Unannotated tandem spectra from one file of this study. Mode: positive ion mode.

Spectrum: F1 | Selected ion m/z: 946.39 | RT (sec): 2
481.359: 1.0%; 507.540: 1.2%; 668.580: 3.6%; 669.600: 1.2%; 701.236: 2.3%;
717.903: 2.2%; 719.161: 2.6%; 728.530: 1.1%; 755.238: 1.7%; 786.607: 2.0%;
787.333: 3.9%; 789.195: 1.3%; 814.198: 5.2%; 815.235: 20.7%; 816.199: 34.8%;
831.187: 4.6%; 832.244: 24.8%; 833.288: 100.0%; 866.384: 1.4%; 867.332: 2.8%;
868.276: 7.6%; 901.327: 4.9%; 902.311: 13.3%; 913.423: 9.6%; 914.446: 5.6%;
927.388: 1.5%; 928.271: 6.5%; 929.333: 6.7%

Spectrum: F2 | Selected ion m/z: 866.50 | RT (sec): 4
507.471: 1.4%; 621.323: 2.0%; 638.340: 1.2%; 639.388: 2.4%; 668.503: 2.2%;
675.404: 2.1%; 707.342: 4.7%; 709.257: 1.3%; 735.336: 13.4%; 736.364: 30.1%;
753.287: 100.0%; 788.352: 8.9%; 822.368: 14.8%; 848.322: 4.3%; 849.344: 6.4%

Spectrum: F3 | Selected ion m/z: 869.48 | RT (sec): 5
481.347: 1.2%; 507.439: 1.6%; 590.500: 1.8%; 623.336: 2.9%; 640.317: 1.6%;
641.295: 1.9%; 668.404: 1.9%; 677.296: 1.6%; 709.282: 4.0%; 710.359: 1.3%;
711.350: 1.8%; 736.424: 1.7%; 737.501: 18.7%; 738.326: 25.4%; 739.344: 9.4%;
755.262: 100.0%; 756.291: 31.1%; 789.807: 2.2%; 790.420: 8.1%; 791.397: 3.2%;
824.356: 16.3%; 825.497: 5.1%; 850.376: 3.4%; 851.384: 8.9%; 852.451: 2.7%

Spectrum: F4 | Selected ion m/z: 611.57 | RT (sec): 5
355.209: 2.2%; 431.360: 42.1%; 434.499: 2.3%; 449.379: 77.6%; 476.248: 1.8%;
479.354: 1.8%; 487.388: 2.7%; 488.471: 1.7%; 498.454: 2.1%; 509.357: 8.7%;
513.350: 5.4%; 529.408: 4.8%; 530.660: 3.4%; 531.525: 16.9%; 551.218: 5.7%;
552.301: 1.8%; 553.353: 1.9%; 562.496: 52.2%; 564.330: 9.0%; 565.331: 6.0%;
567.330: 2.6%; 574.342: 2.5%; 575.340: 3.0%; 578.492: 3.5%; 579.390: 8.5%;
580.489: 100.0%; 592.548: 7.4%; 593.379: 15.1%

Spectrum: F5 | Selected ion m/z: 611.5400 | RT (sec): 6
355.032: 6.4%; 356.167: 2.1%; 431.352: 44.9%; 434.428: 2.9%; 449.394: 84.2%;
475.081: 1.8%; 487.475: 2.4%; 488.466: 1.8%; 498.441: 2.2%; 509.397: 7.8%;
513.351: 5.0%; 529.393: 6.6%; 530.317: 3.0%; 531.452: 20.1%; 551.234: 7.6%;
553.307: 1.9%; 562.451: 54.0%; 564.285: 13.7%; 565.240: 5.9%; 566.391: 2.1%;
567.373: 4.1%; 574.478: 5.0%; 575.387: 2.6%; 578.443: 3.8%; 579.402: 8.7%;
580.448: 100.0%; 592.649: 8.0%; 593.387: 13.0%

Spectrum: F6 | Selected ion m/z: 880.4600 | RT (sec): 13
390.386: 2.7%; 529.467: 2.3%; 604.486: 3.2%; 635.359: 2.3%; 641.494: 1.8%;
651.524: 1.8%; 653.519: 1.8%; 679.664: 41.7%; 680.550: 3.9%; 689.353: 3.4%;
721.480: 6.1%; 723.326: 2.8%; 749.264: 9.9%; 750.202: 32.4%; 767.391: 100.0%;
778.486: 2.5%; 784.104: 4.3%; 791.859: 2.2%; 799.481: 2.3%; 802.583: 9.8%;
835.321: 1.8%; 836.360: 11.1%; 844.153: 3.4%; 848.510: 2.0%; 861.780: 7.8%;
862.514: 9.0%; 863.452: 8.0%; 875.712: 3.6%

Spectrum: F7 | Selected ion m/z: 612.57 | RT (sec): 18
425.257: 1.4%; 431.325: 42.6%; 432.400: 9.6%; 442.414: 1.7%; 447.319: 2.2%;
449.369: 78.0%; 450.373: 19.6%; 461.326: 2.3%; 480.429: 2.0%; 481.324: 1.3%;
498.411: 2.1%; 510.434: 1.2%; 530.615: 1.7%; 532.076: 1.3%; 536.313: 1.1%;
553.447: 1.2%; 562.383: 54.1%; 563.516: 20.0%; 567.678: 1.1%; 568.578: 1.9%;
576.516: 2.1%; 579.887: 6.3%; 580.513: 100.0%; 581.473: 31.6%; 593.458: 6.4%;
594.429: 6.3%; 595.553: 1.4%; 602.925: 1.1%

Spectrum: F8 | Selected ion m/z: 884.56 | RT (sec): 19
564.491: 5.4%; 638.260: 2.7%; 639.186: 4.3%; 642.511: 1.8%; 656.358: 3.2%;
657.363: 5.1%; 668.453: 3.3%; 683.543: 4.8%; 724.405: 2.3%; 725.369: 2.9%;
751.423: 2.0%; 752.297: 8.8%; 753.277: 27.6%; 754.302: 30.2%; 769.594: 14.1%;
770.410: 75.0%; 771.309: 100.0%; 801.558: 3.3%; 802.569: 4.0%; 804.382: 2.7%;
805.415: 4.3%; 806.435: 8.2%; 839.266: 13.9%; 840.363: 20.5%; 855.639: 2.6%;
865.538: 8.1%; 866.422: 19.6%; 867.439: 9.0%

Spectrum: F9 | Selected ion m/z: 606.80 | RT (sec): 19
376.651: 12.2%; 406.285: 10.4%; 419.321: 18.8%; 437.403: 15.8%; 438.325: 13.3%;
451.215: 16.5%; 461.444: 9.7%; 474.004: 19.2%; 475.209: 25.1%; 493.385: 18.2%;
503.405: 10.2%; 519.575: 11.2%; 520.214: 10.1%; 526.400: 14.2%; 531.420: 26.5%;
532.406: 10.5%; 533.987: 15.0%; 549.307: 20.0%; 560.238: 17.5%; 563.420: 10.8%;
567.935: 13.0%; 568.559: 15.6%; 570.320: 18.7%; 574.376: 31.3%; 578.222: 24.0%;
588.405: 100.0%; 589.476: 28.3%; 597.172: 18.0%

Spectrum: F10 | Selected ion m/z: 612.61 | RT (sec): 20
431.378: 40.7%; 447.350: 1.3%; 449.346: 76.4%; 450.354: 1.1%; 480.497: 1.0%;
495.881: 1.7%; 511.526: 1.0%; 532.415: 1.5%; 541.595: 1.0%; 562.394: 55.8%;
563.364: 1.5%; 568.466: 2.2%; 575.710: 1.9%; 576.701: 1.8%; 580.384: 100.0%;
581.549: 3.2%; 584.396: 1.5%; 593.490: 1.4%; 594.404: 7.7%; 595.442: 1.3%

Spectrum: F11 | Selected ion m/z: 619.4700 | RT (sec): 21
330.370: 4.8%; 331.995: 6.1%; 450.298: 5.1%; 452.516: 13.4%; 484.867: 9.3%;
498.408: 4.7%; 499.519: 100.0%; 502.880: 7.7%; 505.389: 5.2%; 517.678: 5.0%;
529.680: 5.1%; 531.373: 4.6%; 539.522: 10.0%; 544.634: 9.1%; 547.654: 4.8%;
559.404: 7.1%; 560.311: 6.4%; 561.365: 14.8%; 574.711: 11.3%; 575.441: 8.9%;
577.352: 4.5%; 580.385: 4.8%; 582.505: 15.4%; 583.413: 5.8%; 584.047: 4.4%;
589.355: 6.0%; 600.493: 17.6%; 601.485: 30.7%

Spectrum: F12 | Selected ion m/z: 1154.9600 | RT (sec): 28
765.601: 37.9%; 775.102: 30.8%; 788.155: 36.4%; 882.344: 52.4%; 900.481: 27.6%;
915.895: 29.2%; 936.155: 46.0%; 967.513: 29.4%; 993.735: 23.8%; 1035.565: 69.5%;
1037.716: 70.4%; 1038.534: 60.2%; 1041.155: 74.5%; 1055.361: 44.9%; 1068.721: 50.6%;
1094.205: 39.6%; 1095.339: 100.0%; 1096.106: 98.5%; 1097.391: 41.6%; 1109.271: 32.7%;
1112.687: 48.4%; 1121.750: 72.3%; 1123.221: 34.8%; 1124.385: 34.7%; 1125.456: 55.6%;
1131.954: 87.0%; 1134.416: 35.6%; 1135.206: 55.9%

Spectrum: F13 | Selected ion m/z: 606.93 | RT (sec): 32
258.930: 14.2%; 261.237: 25.5%; 317.396: 15.1%; 346.140: 17.1%; 372.739: 14.7%;
461.280: 12.7%; 475.445: 21.8%; 476.344: 13.1%; 486.734: 15.0%; 487.511: 19.1%;
488.678: 27.1%; 519.340: 18.1%; 524.083: 28.2%; 534.974: 15.2%; 546.560: 19.1%;
548.273: 64.5%; 549.302: 28.3%; 562.320: 41.7%; 562.977: 18.2%; 567.101: 18.3%;
568.363: 28.4%; 570.381: 88.5%; 576.786: 14.8%; 580.293: 22.2%; 585.942: 16.1%;
588.597: 100.0%; 589.514: 81.5%; 590.442: 14.4%

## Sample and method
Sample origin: Pseudoalteromonas sp. OT59 and Penicillium citrinum
Mass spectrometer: LTQ FT
Sample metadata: treatment: co-culture
Study: Interaction between Pseudoalteromonas sp OT59 and Penicillium citrinum
Accession: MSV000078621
